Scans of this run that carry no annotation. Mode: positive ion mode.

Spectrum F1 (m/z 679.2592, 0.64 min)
105.0277	36
197.0096	65
337.1025	663
338.1171	121
365.0709	36
365.1346	999
366.1412	380
367.1445	96
410.0582	37
437.0852	36
467.0765	34
472.8613	39
479.0858	62
488.1465	34
564.8311	44
583.5273	36
608.9579	41
638.3521	39

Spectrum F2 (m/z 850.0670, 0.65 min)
186.9357	112
247.9359	70
319.9307	107
332.8790	75
337.1011	65
344.9378	92
543.9565	97
635.9601	80
655.9716	77
666.7904	67
675.9880	95
676.9752	85
706.5585	85
743.9067	65
796.6348	110
808.0023	999
808.9907	182
810.0001	72

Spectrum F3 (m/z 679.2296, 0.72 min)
83.0212	35
268.9832	53
287.0637	35
337.1044	634
338.1081	113
365.0063	36
365.1350	999
366.1429	273
367.1550	48
407.8958	44
431.6611	37
446.8652	41
485.0477	37
489.0177	40
518.0573	43
522.3084	41
528.9514	36
642.3988	41

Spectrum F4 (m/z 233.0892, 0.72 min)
105.0341	984
118.9210	378
151.1494	363
159.0772	409
160.9926	288
178.9999	696
185.0468	363
192.0226	378
195.9591	439
197.0077	363
209.0690	999
210.9633	394
211.0208	530
214.8827	348
215.0262	333
218.0695	378
220.0564	439

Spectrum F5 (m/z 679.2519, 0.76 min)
105.0325	41
274.8859	37
285.0619	35
333.7478	33
337.1034	534
338.1052	194
352.8233	33
364.9047	40
365.1369	999
366.1389	323
405.9587	44
435.4848	37
485.0771	41
487.3864	50
503.2798	37
505.9705	60
549.8763	41
659.9245	34

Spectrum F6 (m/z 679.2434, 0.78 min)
103.0544	38
150.0643	41
276.0979	48
302.0661	40
312.9600	41
321.7915	45
337.1038	624
338.1039	124
357.0717	44
365.0543	93
365.1354	999
366.1116	64
366.1437	326
434.9552	47
479.9156	49
577.4179	42
589.0326	45
660.5380	40

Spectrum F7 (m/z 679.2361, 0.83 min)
337.1047	484
338.1048	158
365.0672	41
365.1351	999
366.1336	196
405.3419	33
450.5181	36
495.9344	34
516.3887	32
565.0109	37

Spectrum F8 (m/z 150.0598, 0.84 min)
79.0455	146
97.0061	140
105.0319	999
106.0357	157
146.0347	101
150.0636	567

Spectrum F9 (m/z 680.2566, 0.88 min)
269.9207	34
337.1050	522
338.1095	99
365.0441	40
365.0834	44
365.1357	999
366.1408	137
367.1470	52

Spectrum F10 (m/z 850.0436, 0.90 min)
112.8598	103
175.9821	82
257.9362	85
264.0741	88
308.8334	94
351.0556	108
469.8838	91
565.5917	91
635.9715	76
652.7463	85
675.9758	123
677.9744	76
685.4210	76
808.0002	999
809.0121	223
810.0076	79
819.7637	76
850.0500	275

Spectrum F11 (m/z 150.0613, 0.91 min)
84.0751	60
93.9548	62
105.0334	999
106.0397	127
118.0307	57
127.9776	67
128.9511	96
132.0051	80
140.0386	73
144.9575	49
150.0603	446

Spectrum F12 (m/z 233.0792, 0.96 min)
105.0325	104
137.9974	28
144.9825	35
163.0744	28
176.9414	34
181.0066	30
186.0185	42
189.1020	33
193.1274	31
197.0078	31
202.0134	31
208.9112	47
209.0604	201
211.1250	45
214.9978	31
215.0195	63
218.0759	39
233.0773	999

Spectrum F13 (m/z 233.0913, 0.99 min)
105.0356	623
131.0029	298
168.9810	285
184.9275	208
188.9245	259
191.9343	220
194.1450	350
209.0617	350
215.0207	999
223.8812	285
224.0401	363
230.9286	311

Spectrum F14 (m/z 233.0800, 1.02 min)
105.0327	147
144.9624	20
148.0254	23
176.9427	23
197.0190	25
200.2476	30
201.0751	19
205.0348	31
209.0630	131
215.0218	17
233.0773	999

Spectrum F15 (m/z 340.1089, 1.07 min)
105.0350	47
150.0608	33
163.0748	290
179.0009	34
261.0266	35
261.1016	36
296.0701	61
317.9641	30
318.9196	33
323.9110	36
328.1701	35
334.9173	31
338.0667	71
338.1078	999
338.2062	46

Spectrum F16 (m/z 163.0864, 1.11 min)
105.0332	999
117.9813	89
125.9867	123
133.9781	197

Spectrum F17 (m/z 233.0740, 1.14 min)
84.9616	292
95.0490	187
105.0336	739
158.9224	252
160.9918	179
163.0849	187
184.9787	227
191.0293	244
197.0170	130
200.0619	284
205.0241	195
209.0638	325
209.9796	154
210.9431	146
215.0261	999
218.0681	284
225.9843	162
229.9941	252

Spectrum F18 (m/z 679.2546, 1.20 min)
106.0374	31
285.0635	42
337.1053	634
338.0823	33
338.1060	82
365.1368	999
366.1355	244
367.1449	61
449.0306	34
587.5109	31
638.4646	36

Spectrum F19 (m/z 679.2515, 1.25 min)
253.0142	35
267.0638	32
272.8652	38
337.1057	397
338.1006	99
365.0871	59
365.1359	999
366.1385	369
383.7351	44
566.8021	35
604.9132	31
629.7258	40

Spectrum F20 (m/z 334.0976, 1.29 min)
105.0323	62
149.0581	999
150.0629	155
160.9906	40
215.0212	59
266.9555	37
295.8917	38
324.8433	35
334.0945	95

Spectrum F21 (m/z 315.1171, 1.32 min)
105.0326	122
149.0595	999
150.0640	161

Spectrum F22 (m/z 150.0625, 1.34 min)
86.9931	64
104.0098	128
105.0343	999
106.0366	121
122.0174	94
126.9705	90
150.0603	690

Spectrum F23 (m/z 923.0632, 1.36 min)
245.9361	142
247.9324	265
248.9162	81
250.9120	83
319.9334	98
321.9262	280
431.9450	118
433.9460	95
451.9528	82
453.9525	222
543.9613	94
563.9663	84
565.9651	342
657.9675	88
677.9737	666
678.9925	119
789.9876	999
790.9905	156

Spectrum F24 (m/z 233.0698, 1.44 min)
105.0154	208
105.0324	632
111.0452	173
143.0872	194
160.9874	173
170.0186	129
173.0148	180
176.1190	252
197.0020	237
209.0636	999
209.9455	252
210.9459	165
217.1108	165
218.0504	144
218.0721	431

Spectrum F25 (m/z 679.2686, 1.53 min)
175.9627	37
240.0649	33
321.0880	37
337.0679	76
337.1059	421
338.1076	141
339.1052	46
344.9645	51
365.1357	999
365.9318	39
366.1401	151
385.0309	32
469.8714	31
537.3675	34

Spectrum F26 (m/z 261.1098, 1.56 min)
105.0359	64
106.9296	54
140.9985	74
180.9969	64
209.0327	84
224.9268	155
236.1199	71
244.9481	114
261.1117	999

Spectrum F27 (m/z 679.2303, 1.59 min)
337.1026	490
338.1091	47
339.0856	48
365.1354	999
365.9180	45
366.1414	227
441.4801	38

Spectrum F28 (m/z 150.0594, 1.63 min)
80.9938	181
88.0116	188
96.0521	161
103.0513	181
105.0345	999
113.9625	121
122.0206	335
128.0169	181
129.0213	141
131.9978	161

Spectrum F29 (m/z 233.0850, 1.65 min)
105.0322	999
131.9740	366
144.9547	222
163.0292	244
174.7953	289
179.0007	200
195.0110	211
204.9796	377
209.0632	344
215.0184	788
215.0512	255

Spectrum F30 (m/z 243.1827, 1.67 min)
81.0711	60
102.0904	398
105.0334	76
120.0848	89
123.1162	168
134.9853	63
160.9856	70
173.0092	66
175.9688	54
183.0790	57
185.9256	54
190.9569	92
198.0045	73
208.0103	111
209.1513	82
225.1043	82
233.0261	79
243.1835	999

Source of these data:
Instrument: maXis
Study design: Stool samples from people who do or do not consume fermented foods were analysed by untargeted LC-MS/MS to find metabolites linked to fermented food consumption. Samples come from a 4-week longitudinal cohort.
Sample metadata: run type: blank
Title: Danone fermentation study
Keywords: fecal, fermentation, fermented foods
Repository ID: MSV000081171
